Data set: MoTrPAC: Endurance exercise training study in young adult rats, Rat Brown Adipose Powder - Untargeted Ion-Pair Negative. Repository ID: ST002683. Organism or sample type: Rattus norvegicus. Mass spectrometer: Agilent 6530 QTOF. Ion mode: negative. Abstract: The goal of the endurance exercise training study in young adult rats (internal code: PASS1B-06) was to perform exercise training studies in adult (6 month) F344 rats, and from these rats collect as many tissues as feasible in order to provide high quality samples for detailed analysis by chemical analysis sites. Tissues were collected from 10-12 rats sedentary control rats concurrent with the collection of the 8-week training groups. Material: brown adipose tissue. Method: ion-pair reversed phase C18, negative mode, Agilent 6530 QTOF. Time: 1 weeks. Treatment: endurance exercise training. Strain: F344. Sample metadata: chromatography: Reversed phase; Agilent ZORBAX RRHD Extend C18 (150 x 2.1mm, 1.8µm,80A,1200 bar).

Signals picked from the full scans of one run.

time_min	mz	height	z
2.41	417.065	7.2e3	1
2.41	383.143	6.4e3	1
2.41	576.160	5.6e3	1
2.41	246.028	5.4e3	-
2.41	368.077	4.8e3	-
2.41	747.306	4.4e3	-
2.41	118.929	4.0e3	-
2.41	358.235	3.7e3	-
2.41	588.211	3.7e3	-
2.41	561.170	3.4e3	-
2.41	741.192	3.3e3	-
2.41	549.215	3.2e3	-
2.41	448.281	3.2e3	-
2.41	110.025	2.8e3	-
2.41	741.286	2.6e3	-
2.41	670.214	2.5e3	-
2.41	700.228	2.5e3	-
2.41	317.101	2.5e3	-
2.41	535.202	2.2e3	-
2.41	577.218	2.1e3	-
2.41	652.150	2.1e3	-
2.41	517.243	2.1e3	-
2.41	528.196	2.0e3	-
2.41	487.132	2.0e3	-
2.43	523.156	9.6e3	1
2.43	541.129	8.3e3	1
2.43	694.205	4.7e3	1
2.43	218.111	4.5e3	-
2.43	617.113	4.3e3	-
2.43	688.186	3.7e3	-
2.43	505.086	3.2e3	-
2.43	599.262	2.5e3	-
2.43	537.109	2.1e3	-
2.43	466.035	2.0e3	-
2.45	99.926	9.6e3	-
2.45	306.050	9.1e3	-
2.45	388.053	8.6e3	-
2.45	623.133	5.5e3	-
2.45	115.921	4.4e3	-
2.45	308.046	3.4e3	-
2.45	517.041	3.3e3	-
2.45	213.094	3.0e3	-
2.45	111.020	2.9e3	-
2.45	705.136	2.8e3	-
2.45	781.120	2.5e3	-
2.45	430.079	2.5e3	-
2.45	687.163	2.3e3	-
2.45	671.053	2.3e3	-
2.45	852.192	2.1e3	-
2.45	670.119	2.0e3	-
2.46	470.056	7.8e3	1
2.46	360.999	7.2e3	1
2.46	114.934	5.3e3	-
2.46	464.037	4.3e3	-
2.46	390.050	3.4e3	-
2.46	548.038	3.3e3	-
2.46	345.991	2.9e3	-
2.46	289.080	2.8e3	-
2.46	478.141	2.8e3	-
2.46	554.126	2.5e3	-
2.46	512.081	2.5e3	-
2.46	641.123	2.4e3	-
2.46	646.021	2.4e3	-
2.46	603.054	2.1e3	-
2.46	468.054	1.9e3	-
2.48	325.065	7.0e3	-
2.48	552.059	6.7e3	-
2.48	628.044	5.8e3	1
2.48	458.102	5.0e3	-
2.48	441.006	3.0e3	-
2.48	634.065	2.9e3	-
2.48	61.989	2.8e3	-
2.48	616.088	2.7e3	-
2.48	570.054	2.7e3	-
2.48	472.126	2.4e3	-
2.48	554.058	2.4e3	-
2.48	582.008	2.3e3	-
2.48	488.050	2.1e3	-
2.50	359.004	6.6e3	-
2.50	407.067	3.0e3	-
2.50	401.051	2.9e3	-
2.50	710.044	2.8e3	-
2.50	223.020	2.3e3	-
2.50	382.981	2.2e3	-
2.50	206.011	2.1e3	-
2.50	512.038	1.9e3	-
2.51	217.854	3.2e3	-
2.51	494.071	2.4e3	-
2.51	449.978	2.2e3	-
2.51	648.013	2.1e3	-
2.53	423.031	3.5e3	-
2.53	494.936	2.7e3	-
2.53	576.076	2.3e3	-
2.53	625.941	2.2e3	-
2.55	287.161	5.2e3	-
2.55	218.005	2.3e3	-
2.55	412.934	2.1e3	-
2.56	556.971	8.6e3	-
2.56	392.965	8.3e3	-
2.56	236.972	8.0e3	-
2.56	316.979	7.7e3	-
2.56	456.996	7.3e3	1
2.56	545.015	4.0e3	-
2.56	394.961	3.9e3	-
2.56	621.003	3.6e3	-
2.56	387.027	3.3e3	-
2.56	534.922	3.3e3	-
2.56	378.906	3.1e3	-
2.56	518.952	2.7e3	-
2.56	680.961	2.5e3	-
2.56	472.864	2.4e3	-
2.56	478.979	2.4e3	-
2.58	480.985	9.2e3	-
2.58	158.939	8.4e3	-
2.58	474.968	8.3e3	1
2.58	416.978	5.1e3	-
2.58	434.951	3.9e3	-
2.58	482.983	3.8e3	-
2.58	143.992	3.5e3	-
2.58	720.974	2.8e3	1
2.58	511.951	2.6e3	-
2.58	658.947	2.5e3	1
2.58	529.920	2.2e3	-
2.58	249.979	2.2e3	-
2.58	267.936	2.1e3	-
2.58	374.926	2.0e3	-
2.58	644.988	1.9e3	-
2.60	538.999	6.1e3	-
2.60	562.986	4.0e3	-
2.60	658.941	2.9e3	-
2.60	674.940	2.3e3	1
2.60	734.924	2.3e3	-
2.60	632.883	2.3e3	-
2.60	610.905	2.1e3	-
2.60	478.880	2.1e3	-
2.60	536.908	2.0e3	-
2.61	374.993	8.9e3	1
2.61	638.972	5.6e3	1
2.61	574.948	4.6e3	-
2.61	598.957	3.8e3	-
2.61	656.952	3.2e3	-
2.61	620.998	3.2e3	-
2.61	396.875	2.9e3	-
2.61	492.949	2.8e3	-
2.61	436.949	2.8e3	-
2.61	378.903	2.8e3	-
2.61	616.929	2.4e3	-
2.61	572.840	2.0e3	-
2.61	738.953	2.0e3	-
2.61	452.917	1.9e3	-
2.63	463.012	8.4e3	-
2.63	422.998	5.3e3	-
2.63	318.976	3.7e3	-
2.63	580.985	3.6e3	-
2.63	576.940	3.5e3	-
2.63	305.024	3.1e3	-
2.63	410.939	2.7e3	-
2.63	732.931	2.7e3	-
2.63	592.938	2.7e3	-
2.63	632.955	2.6e3	1
2.63	334.976	2.3e3	-
2.63	481.989	2.2e3	-
2.63	634.888	2.0e3	-
2.65	398.982	9.4e3	1
2.65	516.955	5.2e3	-
2.65	232.869	4.8e3	-
2.65	296.900	3.5e3	-
2.65	532.926	2.7e3	-
2.65	662.987	2.4e3	-
2.65	512.934	2.3e3	-
2.65	429.950	2.3e3	-
2.65	578.944	2.3e3	-
2.65	314.873	2.1e3	-
2.65	650.932	2.1e3	-
2.66	498.983	4.3e3	-
2.66	558.967	4.0e3	-
2.66	510.935	3.4e3	-
2.66	614.924	2.6e3	-
2.66	616.922	2.5e3	1
2.66	440.968	2.3e3	-
2.66	550.889	2.3e3	1
2.66	587.003	2.3e3	-
2.66	554.874	2.2e3	-
2.66	176.988	2.0e3	-
2.68	390.862	2.6e3	-
2.68	368.923	2.5e3	-
2.68	435.963	2.1e3	-
2.68	396.977	1.9e3	-
2.71	210.923	2.1e3	-
2.71	450.923	2.0e3	-
2.75	514.957	2.5e3	-
2.76	418.140	3.1e3	-
2.93	982.003	2.4e3	-
2.98	287.050	2.1e3	-
3.00	129.061	6.8e3	-
3.00	305.023	4.9e3	-
3.01	327.005	2.3e3	-
3.10	387.117	5.4e3	1
3.11	358.947	2.5e3	-
3.11	476.963	2.0e3	-
3.11	452.915	2.0e3	-
3.13	276.942	3.3e3	-
3.18	476.954	2.1e3	-
3.19	334.977	2.3e3	-
3.19	296.096	2.2e3	-
3.21	400.979	2.7e3	-
3.23	532.923	2.0e3	-
3.24	410.938	2.5e3	-
3.24	476.962	2.5e3	-
3.26	494.934	2.4e3	-
3.26	368.923	2.3e3	-
3.26	296.901	2.2e3	-
3.26	390.861	2.1e3	-
3.28	516.955	4.9e3	-
3.28	480.985	4.6e3	-
3.29	534.921	2.6e3	1
3.29	574.951	2.4e3	-
3.29	510.935	2.3e3	-
3.31	436.949	2.0e3	-
3.33	314.872	2.1e3	-
3.34	580.985	2.8e3	-
3.34	518.951	2.5e3	-
3.36	492.945	2.6e3	-
3.38	598.957	2.9e3	1
3.38	638.972	2.2e3	-
3.39	416.979	3.6e3	-
3.41	562.986	2.0e3	-
3.44	347.946	2.4e3	-
3.46	176.988	2.4e3	-
3.48	370.920	2.0e3	-
3.49	505.001	3.0e3	-
3.51	529.924	3.0e3	-
3.51	352.946	2.5e3	-
3.51	396.876	2.0e3	-
3.53	412.934	2.3e3	-
3.56	422.998	5.0e3	-
3.56	556.971	3.8e3	-
3.56	522.968	2.7e3	-
3.56	576.937	2.5e3	1
3.56	558.958	2.2e3	-
3.58	158.939	7.5e3	-
3.58	498.983	4.7e3	1
3.58	267.935	3.4e3	-
3.58	574.949	2.6e3	-
3.58	435.965	2.5e3	-
3.59	340.995	4.8e3	-
3.59	249.979	4.1e3	-
3.59	440.967	3.4e3	-
3.59	511.951	2.6e3	-
3.61	425.063	3.9e3	-
3.61	429.950	3.1e3	-
3.61	365.919	3.0e3	-
3.61	447.921	2.7e3	-
3.61	118.927	2.5e3	-
3.61	507.066	2.5e3	-
3.61	492.943	2.4e3	-
3.61	114.935	2.2e3	-
3.63	291.989	5.4e3	-
3.63	349.077	4.9e3	-
3.63	443.036	3.8e3	1
3.63	482.980	3.2e3	-
3.63	189.957	2.3e3	-
3.63	383.014	2.3e3	-
3.64	535.155	3.1e3	-
3.64	440.028	2.4e3	-
3.66	134.895	2.4e3	-
3.66	385.009	2.4e3	-
3.68	436.108	2.7e3	-
3.68	244.014	2.2e3	-
3.69	371.001	3.6e3	-
3.69	522.063	3.1e3	-
3.69	168.028	3.0e3	-
3.69	366.999	3.0e3	-
3.71	353.028	6.3e3	1
3.71	337.063	5.2e3	-
3.71	147.050	2.5e3	-
3.71	537.028	2.4e3	-
3.73	316.084	4.6e3	-
3.73	102.056	2.4e3	-
3.74	215.961	7.0e3	-
3.74	132.924	5.4e3	-
3.74	201.981	4.1e3	-
3.74	478.099	2.2e3	-
3.76	346.012	6.9e3	1
3.76	115.921	5.2e3	-
3.76	184.972	3.8e3	-
3.76	534.017	2.1e3	-
3.78	349.019	8.7e3	-
3.78	515.046	4.1e3	-
3.78	351.016	3.4e3	-
3.78	227.961	2.6e3	-
3.78	100.934	2.2e3	-
3.79	516.047	3.2e3	-
3.79	540.036	2.6e3	-
3.79	500.081	2.3e3	-
3.79	700.046	2.2e3	-
3.79	359.045	2.2e3	-
3.79	722.031	2.1e3	-
3.79	538.030	2.0e3	-
3.81	414.127	4.2e3	-
3.81	448.946	2.0e3	-
3.83	436.109	3.3e3	1
3.83	261.987	2.0e3	-
3.84	117.929	3.4e3	-
3.84	134.895	2.1e3	-
3.84	385.010	1.9e3	-
3.88	443.036	2.7e3	-
3.88	425.063	2.5e3	-
3.88	114.934	2.1e3	-
3.89	118.926	3.1e3	-
3.89	349.077	3.1e3	-
3.93	482.983	2.8e3	-
3.94	296.901	2.0e3	-
3.94	450.925	2.0e3	-
3.94	440.969	1.9e3	-
3.96	398.982	6.5e3	1
3.96	130.945	4.7e3	-
3.96	412.934	2.5e3	-
3.96	558.966	2.4e3	-
3.96	390.860	2.0e3	-
3.98	340.995	3.8e3	-
3.98	580.986	2.4e3	-
3.99	216.854	5.4e3	-
3.99	316.979	5.3e3	-
3.99	429.950	5.1e3	-
3.99	534.925	2.2e3	-
4.01	299.006	7.5e3	1
4.01	516.955	4.5e3	1
4.01	422.997	3.6e3	-
4.01	434.951	3.5e3	-
4.01	476.964	2.6e3	-
4.01	494.935	2.1e3	-
4.03	474.968	6.2e3	-
4.03	381.009	6.1e3	-
4.03	480.985	4.3e3	1
4.03	232.870	3.9e3	-
4.03	416.979	3.4e3	-
4.03	394.961	2.5e3	-
4.04	236.972	5.8e3	-
4.04	531.919	3.0e3	-
4.04	368.923	2.6e3	-
4.04	504.999	2.4e3	-
4.04	611.925	2.3e3	-
4.04	674.944	2.0e3	-
4.04	522.967	2.0e3	-
4.06	374.992	5.4e3	-
4.06	267.935	4.6e3	-
4.06	498.983	4.2e3	-
4.06	435.965	3.7e3	-
4.06	334.977	2.7e3	-
4.06	538.999	2.4e3	-
4.06	510.936	2.1e3	-
4.06	349.939	2.0e3	-
4.08	463.012	3.2e3	-
4.08	532.925	2.2e3	-
4.08	550.885	2.0e3	-
4.09	59.015	3.9e3	-
4.09	554.876	2.4e3	-
4.09	616.929	2.3e3	1
4.09	449.918	2.0e3	-
4.11	529.925	4.4e3	1
4.11	576.939	3.1e3	-
4.11	492.946	2.6e3	-
4.11	638.973	2.3e3	-
4.13	392.965	5.3e3	1
4.13	416.981	2.8e3	-
4.13	396.876	2.8e3	-
4.13	574.948	2.7e3	-
4.14	556.970	3.9e3	-
4.14	456.996	3.4e3	1
4.14	410.938	3.0e3	-
4.14	251.975	2.7e3	-
4.14	525.899	2.0e3	1
4.14	656.951	2.0e3	-
4.16	318.975	2.4e3	-
4.16	605.910	2.1e3	-
4.18	447.922	4.0e3	-
4.18	598.957	2.9e3	-
4.18	592.937	2.5e3	-
4.18	353.963	2.1e3	-
4.18	413.984	2.1e3	-
4.19	347.947	4.0e3	-
4.19	511.952	3.9e3	-
4.21	455.995	2.9e3	-
4.21	431.943	2.0e3	-
4.24	124.008	4.9e3	-
4.26	199.851	2.4e3	-
4.28	312.002	2.2e3	-
4.28	247.973	2.1e3	-
4.29	132.031	9.8e3	-
4.29	229.999	4.3e3	-
4.31	317.980	6.3e3	-
4.31	436.053	4.8e3	-
4.31	320.988	3.7e3	-
4.31	309.032	3.0e3	-
4.31	200.974	2.8e3	-
4.31	386.987	2.7e3	-
4.31	244.964	2.4e3	-
4.31	442.069	2.1e3	-
4.31	458.034	2.0e3	-
